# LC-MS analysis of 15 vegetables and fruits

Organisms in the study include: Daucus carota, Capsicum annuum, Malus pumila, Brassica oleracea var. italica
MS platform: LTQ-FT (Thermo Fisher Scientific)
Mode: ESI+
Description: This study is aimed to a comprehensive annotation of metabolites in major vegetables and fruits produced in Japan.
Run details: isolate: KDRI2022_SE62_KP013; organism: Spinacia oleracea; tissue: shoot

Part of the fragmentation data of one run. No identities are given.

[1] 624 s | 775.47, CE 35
Large (> 33 %): 629.20, 665.08, 701.95
Medium (8–33 %): 483.36, 515.26, 525.33, 566.93, 612.25, 647.27, 649.76, 693.14, 695.68, 757.39, 775.15
Small (≤ 8 %): 527.21, 718.27

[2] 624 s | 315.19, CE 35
Large (> 33 %): 297.15, 298.13
Small (≤ 8 %): 279.15, 280.15

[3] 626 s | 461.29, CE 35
Large (> 33 %): 315.16
Small (≤ 8 %): 443.07

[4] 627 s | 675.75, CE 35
Large (> 33 %): 492.30, 529.10, 590.99, 591.60, 652.43
Medium (8–33 %): 425.26, 483.45, 491.15, 497.09, 502.38, 508.05, 509.76, 512.24, 527.83, 547.21, 568.24, 570.17, 592.39, 602.26, 603.23, 630.14, 658.25

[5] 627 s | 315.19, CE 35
Large (> 33 %): 297.16, 298.14
Small (≤ 8 %): 279.16, 280.12

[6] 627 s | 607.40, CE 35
Large (> 33 %): 461.01, 523.24
Medium (8–33 %): 315.31, 521.27, 561.04
Small (≤ 8 %): 375.39, 483.43, 492.25, 498.67, 509.45, 534.32, 536.53, 539.15, 543.10, 555.60, 574.82, 575.80, 589.16, 589.95

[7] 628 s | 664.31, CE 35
Large (> 33 %): 501.29
Medium (8–33 %): 355.11, 373.17, 456.22, 504.34, 518.17
Small (≤ 8 %): 515.42, 524.87, 591.55

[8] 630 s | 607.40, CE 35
Large (> 33 %): 461.12, 523.26, 539.22
Medium (8–33 %): 423.11, 521.33, 561.09, 589.16
Small (≤ 8 %): 315.12, 377.43, 393.10, 440.24, 522.01, 547.53

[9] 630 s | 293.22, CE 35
Large (> 33 %): 146.97, 208.96
Medium (8–33 %): 206.90, 225.05, 246.91, 248.90, 275.16
Small (≤ 8 %): 100.80, 129.97, 175.15, 213.30, 235.23, 237.23, 258.25, 270.09, 270.70, 284.08

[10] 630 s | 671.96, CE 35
Large (> 33 %): 525.24
Medium (8–33 %): 503.25, 508.88, 521.86, 524.21, 539.32, 598.15, 624.78, 626.35
Small (≤ 8 %): 210.98, 315.26, 346.07, 393.11, 471.25, 526.12, 561.31, 571.12, 572.04, 587.14, 587.76, 625.57, 648.78

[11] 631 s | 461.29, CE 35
Large (> 33 %): 315.36, 316.18
Medium (8–33 %): 299.00, 377.92, 444.08
Small (≤ 8 %): 206.99, 226.28, 278.07, 294.07, 312.96, 334.36, 416.36, 417.11, 421.23, 439.33

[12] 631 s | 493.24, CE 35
Large (> 33 %): 347.19, 409.06
Medium (8–33 %): 406.99, 475.05
Small (≤ 8 %): 294.07, 309.03, 348.28, 425.37, 431.06, 447.02, 469.77, 476.06
